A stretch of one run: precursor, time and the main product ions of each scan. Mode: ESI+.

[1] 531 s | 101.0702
mz,intensity
100.0334,125
101.0724,999

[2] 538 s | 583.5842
mz,intensity
98.9842,107
186.1268,128
280.3040,350
284.2953,361
285.3028,102
298.3118,435
312.3279,152
316.3147,126
546.5641,141
558.0138,128
564.5750,999
565.5779,337
581.4409,123
583.5841,708

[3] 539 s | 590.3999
mz,intensity
103.0742,151
117.0921,202
125.1302,147
186.1243,226
233.1783,171
244.1621,171
310.3156,144
311.2953,493
587.3734,164
587.4135,270
587.5107,188
587.5627,226
588.5790,311
590.4027,999

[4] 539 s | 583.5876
mz,intensity
117.0932,113
215.1455,132
244.1653,140
270.2769,76
280.2965,350
284.2949,216
285.2955,82
298.3112,611
312.3252,75
546.5549,75
564.5722,999
565.5780,426
566.5773,120
583.5809,462

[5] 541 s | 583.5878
mz,intensity
81.0329,95
117.0919,210
186.1277,82
255.2322,102
280.3016,197
281.3044,90
284.2953,243
298.3103,321
299.3162,100
564.5719,999
565.5778,460
566.5770,91
581.5500,81
583.5903,430

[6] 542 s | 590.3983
mz,intensity
101.0619,132
117.0923,123
158.1307,99
175.1384,115
186.1296,191
227.2015,388
264.2680,103
275.1539,126
283.2597,126
310.3077,103
587.5471,400
587.8796,177
588.5459,137
590.4016,999

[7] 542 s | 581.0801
mz,intensity
117.0903,205
186.1235,112
215.1482,108
248.1642,79
255.2314,125
270.2819,75
273.1849,73
280.2994,210
284.2963,265
285.3013,61
298.3122,479
299.3124,100
564.5716,999
565.5750,432

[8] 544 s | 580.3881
mz,intensity
98.9858,61
175.1319,63
280.3034,120
282.2777,107
284.2940,148
285.2984,86
298.3112,146
312.3283,64
324.2816,58
564.5738,417
565.5772,110
578.4097,75
578.4470,66
580.3898,999

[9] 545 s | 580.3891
mz,intensity
175.1322,60
244.1643,66
255.2317,73
280.3025,85
282.2809,79
284.3007,53
298.3098,145
310.3116,54
316.3254,53
324.2924,98
564.5741,307
565.5773,154
577.9095,55
580.3879,999

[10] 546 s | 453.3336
mz,intensity
81.0708,69
98.9839,325
124.0833,62
133.0856,60
137.1367,65
160.1102,58
187.0373,574
188.0422,58
302.9837,76
347.2361,62
370.1474,60
408.4190,65
450.4237,127
453.3318,999

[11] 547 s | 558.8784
mz,intensity
89.0564,82
108.0900,87
123.0930,181
124.0866,999
125.0645,85
125.0925,118
126.0672,250
227.1991,148
253.2645,97
255.2309,111
256.2349,106
312.2988,104
313.2950,97
558.8749,808

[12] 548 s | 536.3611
mz,intensity
101.0712,314
102.0739,152
227.2013,105
281.2957,240
282.2761,888
299.3058,331
371.0944,108
371.1142,125
452.2658,115
533.3732,108
533.4983,115
534.3726,162
534.5041,132
536.3660,999

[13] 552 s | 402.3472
mz,intensity
136.0558,166
137.0580,125
138.0688,95
163.0784,64
177.0881,108
181.1528,105
191.1069,115
205.1160,61
221.2286,59
291.8761,86
394.3115,83
400.2445,149
400.3030,105
402.3514,999

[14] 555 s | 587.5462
mz,intensity
117.0898,114
151.0843,25
175.1320,66
176.1336,24
233.1680,29
282.2688,18
307.3130,22
413.9713,22
558.0168,19
583.9175,20
584.4535,89
584.5647,20
585.4161,17
587.5510,999

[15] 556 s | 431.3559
mz,intensity
98.9840,783
137.0580,51
151.0766,99
165.0538,45
165.0905,281
167.0707,253
177.0909,101
179.0694,48
193.0915,58
207.1043,47
413.3497,52
429.2779,73
429.3718,333
431.3531,999

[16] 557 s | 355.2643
mz,intensity
81.0712,92
89.0605,148
93.0707,86
101.0512,92
120.0920,102
131.0828,86
133.1018,96
145.0980,211
159.0792,115
160.1175,105
163.1499,86
209.1587,89
338.3437,89
355.2669,999

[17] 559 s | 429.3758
mz,intensity
95.0871,87
149.0957,128
163.1131,128
165.0928,839
166.0906,84
167.0709,212
177.0938,100
179.1056,96
204.1170,78
205.1238,148
306.2255,77
317.2503,89
427.3035,152
429.3722,999

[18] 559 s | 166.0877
mz,intensity
83.0593,34
84.0448,62
85.0429,75
123.8646,31
124.0870,999
125.0707,141
125.0905,119
136.0999,44
148.0528,23
148.0842,105
150.0588,29
163.1662,32

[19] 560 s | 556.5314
mz,intensity
121.1037,83
124.0865,372
126.0691,65
227.2035,66
252.2693,107
270.2807,115
520.5126,80
538.5243,372
539.5167,144
553.4496,64
554.4671,62
554.5144,231
554.8783,65
556.5358,999

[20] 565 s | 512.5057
mz,intensity
98.9854,152
135.9360,83
227.2016,91
252.2727,254
270.2761,359
271.2783,116
283.2614,135
380.4615,86
492.4676,91
494.4973,809
495.4165,124
495.4957,207
508.8080,88
512.5091,999

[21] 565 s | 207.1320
mz,intensity
83.0620,540
106.0538,169
124.0875,115
147.0502,203
148.0843,999
150.0641,128
161.0924,155
164.1222,189
165.0919,175
165.1135,911
166.0582,175
166.0986,567
167.0962,344
168.0768,135

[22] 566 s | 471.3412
mz,intensity
97.1003,175
104.9913,64
133.0892,102
147.1181,77
218.0086,77
231.2542,73
328.2968,124
348.3685,64
427.3510,83
429.2859,102
468.5426,64
469.2542,61
469.4183,80
471.3372,999

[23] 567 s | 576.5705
mz,intensity
236.2405,173
264.2699,634
265.2682,167
267.2774,116
284.2870,110
293.2995,229
295.2986,113
308.2993,204
321.3269,190
541.8605,110
573.3494,130
573.4111,110
574.5660,999
576.5771,631

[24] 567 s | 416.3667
mz,intensity
85.1005,90
119.0886,202
123.0798,96
150.0685,145
151.0743,999
152.0796,355
191.1114,134
192.1166,134
205.1206,218
323.2854,104
412.6511,93
414.2949,134
414.3661,112
416.3700,773

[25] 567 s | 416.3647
mz,intensity
119.0863,89
133.0633,38
137.0598,36
150.0693,92
151.0763,833
152.0753,87
191.1107,129
215.1802,74
221.1463,42
229.1955,70
312.2866,41
347.0036,42
369.1510,38
416.3642,999

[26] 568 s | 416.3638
mz,intensity
119.0859,87
133.1026,49
142.0752,44
149.0969,68
150.0654,145
151.0774,482
152.0794,80
177.0934,145
191.1043,86
192.1110,53
205.1020,56
229.1999,44
414.3369,102
416.3652,999

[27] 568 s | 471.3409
mz,intensity
97.1005,48
104.9930,232
165.0943,55
186.2222,48
211.1362,48
227.2058,48
365.2096,57
384.1537,49
412.3356,51
415.3141,67
453.3138,51
468.4229,101
468.4637,59
471.3370,999

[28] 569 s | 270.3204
mz,intensity
230.1355,112
270.3185,999

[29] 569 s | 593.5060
mz,intensity
236.2395,341
237.2455,116
252.2686,76
264.2704,615
265.2722,156
282.2802,150
292.3024,152
310.3140,158
558.5521,91
559.5645,79
576.5687,999
577.5762,309
590.4988,78
593.5136,222

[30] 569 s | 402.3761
mz,intensity
109.1026,81
121.1032,60
133.1029,164
133.9695,66
134.1057,55
135.1197,100
175.1416,60
231.9894,62
236.0622,53
369.3498,68
384.7847,62
395.9581,66
400.3109,100
402.3766,999

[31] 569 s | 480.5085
mz,intensity
87.0424,490
97.1028,470
98.9829,999
114.1447,940
130.1288,490
165.0900,666
218.1184,607
228.2339,764
311.1296,529
311.2587,646
335.0876,509
472.8806,490
478.0624,646
478.5003,803

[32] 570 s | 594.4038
mz,intensity
227.2027,43
236.2363,78
255.2543,44
264.2689,326
265.2758,43
282.2802,46
292.3022,82
310.3105,99
558.5651,82
576.5721,382
577.5739,238
591.3702,55
592.4333,56
594.4048,999

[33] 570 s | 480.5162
mz,intensity
98.9862,174
183.1709,41
190.9008,62
194.0754,42
228.2279,76
311.2960,46
341.3767,44
359.2767,69
417.2400,42
463.4636,48
476.7935,72
478.4086,48
478.4593,63
480.5185,999

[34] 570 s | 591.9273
mz,intensity
79.0534,172
227.1989,178
254.2501,252
264.2663,508
282.2839,222
283.2715,353
292.3073,501
293.3040,178
310.3124,229
576.5726,999
577.5784,390
588.4308,185
589.3635,185
591.9310,209

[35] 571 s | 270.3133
mz,intensity
99.1166,38
111.0826,30
124.0857,35
130.0669,44
149.0718,23
187.1217,37
190.9033,31
225.1022,34
228.1196,37
230.1456,44
231.1154,34
270.3157,999

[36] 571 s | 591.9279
mz,intensity
236.2369,323
264.2687,942
265.2732,410
283.2583,461
292.3044,712
310.3073,481
558.5521,241
576.5754,999
577.5778,394
588.5734,497
589.3879,353
589.4209,559
589.8839,328
591.9312,266

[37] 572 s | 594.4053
mz,intensity
133.0786,29
210.9954,27
264.2689,91
265.2695,45
283.2657,55
284.2599,42
310.3146,58
377.3919,26
576.5718,181
577.5802,63
591.4092,60
592.4260,64
592.4709,38
594.4038,999

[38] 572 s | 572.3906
mz,intensity
83.0864,83
169.0724,98
212.2321,102
238.0225,71
254.2471,231
267.2802,331
286.3562,112
321.3271,173
568.7490,102
569.3311,77
569.4622,183
570.4173,189
570.8726,83
572.3906,999

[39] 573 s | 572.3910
mz,intensity
166.1307,51
183.8134,42
186.1132,48
254.2461,46
267.2766,150
283.2673,101
318.2501,40
553.4036,42
569.3097,57
569.4713,44
570.3123,39
570.4084,207
570.4922,81
572.3915,999

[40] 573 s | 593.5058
mz,intensity
117.0919,58
118.0903,58
247.0956,60
255.2345,60
264.2700,152
265.2691,53
309.3182,61
310.3097,132
313.2752,177
545.2195,55
576.5793,69
590.3624,53
590.5859,71
593.5091,999

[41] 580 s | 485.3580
mz,intensity
133.0253,284
190.1584,77
208.1339,68
218.1170,258
226.2204,71
320.2695,62
398.3052,77
482.4176,66
482.4698,137
482.5280,93
483.2505,110
483.3993,112
483.4686,143
485.3597,999

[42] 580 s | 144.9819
mz,intensity
85.0385,28
104.0463,147
121.9666,999
122.1445,34
122.9698,25
131.9636,99
144.9822,247

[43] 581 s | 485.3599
mz,intensity
101.0755,147
133.0213,281
218.1172,147
219.1211,117
221.1533,114
268.1458,96
385.3428,99
391.1982,78
397.3054,120
482.5151,147
483.2779,117
483.3993,111
483.4441,111
485.3552,999

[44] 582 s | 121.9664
mz,intensity
121.9669,999
122.0729,310
122.0887,265

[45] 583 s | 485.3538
mz,intensity
104.9982,449
133.0253,489
239.7507,632
260.1061,652
301.2871,571
357.2422,673
411.3266,816
446.1569,469
467.3212,469
482.2448,469
482.4277,489
483.3708,999
483.4062,449
483.4903,469

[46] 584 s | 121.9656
mz,intensity
94.0663,118
95.0617,216
121.9652,999

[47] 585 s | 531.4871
mz,intensity
98.0972,104
101.0668,169
143.0893,80
144.1028,86
172.7910,93
243.1135,80
392.3280,83
411.3780,86
420.2733,138
464.0071,83
528.3917,135
529.3639,162
529.4166,111
531.4893,999

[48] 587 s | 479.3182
mz,intensity
98.9899,118
124.9377,83
193.0886,39
240.1314,52
266.0480,73
267.1729,46
272.0138,54
303.3488,73
311.1374,58
421.2463,44
435.3690,67
465.3756,50
476.4272,58
479.3227,999

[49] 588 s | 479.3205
mz,intensity
98.9832,271
124.9382,41
133.0880,42
149.0602,36
220.9432,38
267.1727,36
277.2664,44
311.1373,79
418.1801,76
422.1758,36
476.4357,68
476.4657,51
477.4214,82
479.3259,999

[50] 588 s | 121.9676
mz,intensity
98.9526,61
105.0656,92
107.0597,131
121.9667,999

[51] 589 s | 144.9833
mz,intensity
85.0402,29
104.0455,106
121.9664,999
123.9655,50
131.9620,258
144.9813,528

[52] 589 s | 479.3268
mz,intensity
98.9825,303
126.0886,56
214.1594,56
223.0817,45
311.1320,103
419.8333,73
435.3517,143
436.3569,42
477.4359,89
479.3216,999

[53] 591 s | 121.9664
mz,intensity
121.0741,121
121.9381,132
121.9647,999
122.0034,178
122.0763,293
122.0960,368

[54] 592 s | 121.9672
mz,intensity
82.0649,317
98.9504,256
121.9652,999

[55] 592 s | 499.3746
mz,intensity
148.1197,76
155.0845,71
168.0388,79
221.0989,82
233.0207,85
241.2229,82
339.3861,109
412.3210,68
457.2805,82
457.3451,420
458.3463,156
496.8285,150
497.2379,68
499.3764,999

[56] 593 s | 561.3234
mz,intensity
145.1036,87
253.1498,149
254.2452,115
280.3053,96
282.2811,155
327.3226,90
446.4184,87
465.3004,124
558.4242,87
558.5446,96
559.3826,999
559.4495,109
559.5166,344
561.3273,906

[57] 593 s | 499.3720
mz,intensity
133.0222,139
133.0863,109
203.1306,92
270.2839,88
367.2636,112
411.2665,99
457.3372,289
458.3474,228
459.3570,109
496.3434,102
497.2365,129
497.2832,109
497.4725,122
499.3702,999

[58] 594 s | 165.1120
mz,intensity
83.0602,84
107.0609,45
108.0806,32
123.0548,26
124.0866,999
125.0719,66
126.0896,27
136.0888,42
146.0598,20
148.0883,50
150.0638,28
165.1146,376

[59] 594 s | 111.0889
mz,intensity
88.0043,59
111.0923,999

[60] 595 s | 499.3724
mz,intensity
87.0404,52
101.0692,24
133.0242,154
134.0275,49
266.2432,23
348.2570,26
411.3317,69
441.2816,22
457.3403,74
496.8643,26
497.2283,58
497.3429,35
497.4172,55
499.3751,999

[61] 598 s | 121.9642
mz,intensity
96.9165,225
121.9675,999

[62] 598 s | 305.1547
mz,intensity
90.9768,69
91.0537,143
103.9986,67
168.0359,79
170.0314,124
190.0230,89
212.2143,131
212.2375,146
227.1277,57
290.2419,59
303.1526,84
305.1562,999

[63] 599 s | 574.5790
mz,intensity
88.0463,239
101.0743,282
149.1286,232
159.1300,282
161.0672,347
254.2431,536
267.2799,601
293.2960,427
308.2976,999
321.3297,760
374.2781,232
571.4139,275
572.4246,297
572.5424,376

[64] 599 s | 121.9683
mz,intensity
103.9568,130
121.9667,999

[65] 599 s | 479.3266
mz,intensity
98.9865,126
124.9359,89
254.2443,37
267.1674,43
293.0103,43
311.1320,201
329.1468,43
361.1940,45
440.1513,45
476.5038,49
477.4227,75
479.3236,999

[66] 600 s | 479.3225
mz,intensity
80.9485,28
98.9838,97
124.9388,120
228.2323,51
240.0790,35
275.1260,28
332.3071,61
398.9864,44
432.3425,35
474.9354,31
476.4221,77
476.5052,43
477.3293,35
479.3222,999

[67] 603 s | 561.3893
mz,intensity
123.1159,80
124.0871,146
126.0688,97
135.1187,146
162.0678,83
277.1024,77
299.3043,132
302.3064,80
310.3124,137
517.5219,92
558.5262,83
559.3857,999
559.5172,269
561.3864,567

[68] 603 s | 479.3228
mz,intensity
98.9842,106
100.9721,35
134.0885,32
233.1041,32
235.2063,40
291.2006,32
304.9668,34
307.2551,35
311.1264,42
315.0935,37
412.8358,31
435.3504,52
477.4342,38
479.3230,999

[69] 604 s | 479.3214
mz,intensity
98.9839,184
125.0793,41
140.0718,49
145.0997,45
181.9512,43
189.9722,57
311.1337,146
318.9347,61
319.2421,43
322.9628,43
419.2417,45
435.3713,41
476.4314,83
479.3212,999

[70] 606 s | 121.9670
mz,intensity
121.9680,999
122.0696,161
122.0963,534

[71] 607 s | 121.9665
mz,intensity
121.7695,117
121.9654,999
122.0725,339
122.0970,237

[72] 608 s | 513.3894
mz,intensity
147.0382,150
161.0548,263
175.0694,165
221.1837,78
237.2370,84
253.0335,90
305.1949,64
350.8332,64
471.3078,72
495.3596,61
499.5010,81
510.3303,101
510.4774,58
513.3872,999

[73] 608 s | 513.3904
mz,intensity
85.1049,47
147.0390,101
157.0795,63
161.0522,68
282.1421,38
366.1317,43
379.9146,58
506.8079,49
509.3509,38
510.3893,41
510.4508,47
511.0269,51
511.4006,57
513.3854,999

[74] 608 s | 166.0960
mz,intensity
81.0405,42
83.0631,43
91.0528,39
123.0529,23
123.0919,33
124.0454,25
124.0866,675
125.0836,75
136.0879,22
148.0915,31
149.0826,25
166.0989,999

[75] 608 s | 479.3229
mz,intensity
98.9836,49
124.9376,73
201.7877,61
211.0135,42
241.0896,40
311.1353,101
343.1266,44
398.9791,42
413.0037,49
435.3683,89
476.3214,49
477.2674,40
477.4266,44
479.3226,999

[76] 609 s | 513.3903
mz,intensity
140.0741,50
147.0154,34
147.0400,319
165.0893,39
184.8905,42
199.2108,51
281.0092,42
311.1946,59
382.9756,34
489.8101,39
510.4067,68
511.3610,36
511.5019,65
513.3875,999

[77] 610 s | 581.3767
mz,intensity
147.0382,240
161.1328,77
296.2932,87
337.8817,104
348.3001,73
444.3984,80
507.3769,73
513.3930,999
514.3862,191
577.8846,77
578.4799,140
579.4753,73
579.5685,97
581.3810,276

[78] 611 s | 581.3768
mz,intensity
227.0912,132
283.1699,96
283.2572,89
294.2741,122
355.2492,99
355.2780,86
431.3858,83
513.3881,999
514.3859,420
554.4976,86
578.8641,93
579.4906,179
579.5432,195
581.3804,301

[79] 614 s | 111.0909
mz,intensity
110.0695,267
111.0683,211
111.0930,999

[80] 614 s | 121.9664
mz,intensity
79.0279,46
93.0550,46
121.9648,999

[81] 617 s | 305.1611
mz,intensity
91.0552,90
151.0152,65
190.0196,121
212.2366,271
222.9751,53
224.0034,56
303.1442,42
303.1967,42
305.1579,999

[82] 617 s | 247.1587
mz,intensity
83.0590,73
124.0889,999
125.0852,202
140.0662,79
149.0890,67
189.1106,164
190.1206,64
206.1422,79

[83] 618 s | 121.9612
mz,intensity
98.9504,999

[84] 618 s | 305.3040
mz,intensity
91.0507,999
141.0663,749
158.9638,833
170.0339,694
213.2453,971
228.1039,721

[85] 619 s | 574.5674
mz,intensity
162.9974,89
252.2763,106
267.2829,268
296.3313,103
308.2924,172
309.7359,92
321.3269,115
322.3329,193
507.3587,120
571.4125,157
572.4200,94
572.4934,122
572.5482,186
574.5722,999

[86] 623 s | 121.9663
mz,intensity
107.5726,53
121.9670,999

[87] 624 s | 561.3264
mz,intensity
126.0639,136
126.1028,103
153.0525,78
184.0608,74
194.1208,103
200.2000,81
263.0356,103
266.1838,100
308.3120,84
471.2355,94
558.4611,249
559.3825,999
559.5152,485
561.3256,711

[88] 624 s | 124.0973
mz,intensity
83.0540,847
84.0455,999
100.9463,938

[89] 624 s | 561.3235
mz,intensity
124.0901,140
308.2917,82
309.3222,131
310.3109,108
437.2472,79
490.0821,79
515.3314,111
546.5272,88
558.5245,93
559.1315,93
559.2532,96
559.3798,999
559.5166,567
561.3272,663

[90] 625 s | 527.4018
mz,intensity
89.0624,103
161.0562,193
187.0443,103
383.9498,106
394.3092,90
394.9685,87
451.9803,93
456.7527,87
459.1873,90
465.2472,110
506.5063,87
525.2711,367
525.3112,90
527.4052,999

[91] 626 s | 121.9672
mz,intensity
121.9668,999
122.0695,369
122.0941,146

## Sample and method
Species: Homo sapiens
Instrument: maXis impact HD
Preparation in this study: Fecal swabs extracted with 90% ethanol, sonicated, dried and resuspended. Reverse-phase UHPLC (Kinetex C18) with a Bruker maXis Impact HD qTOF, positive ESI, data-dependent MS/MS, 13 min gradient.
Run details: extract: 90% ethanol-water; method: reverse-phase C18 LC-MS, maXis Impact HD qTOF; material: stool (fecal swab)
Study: American Gut Phase 1 - Metabolomics
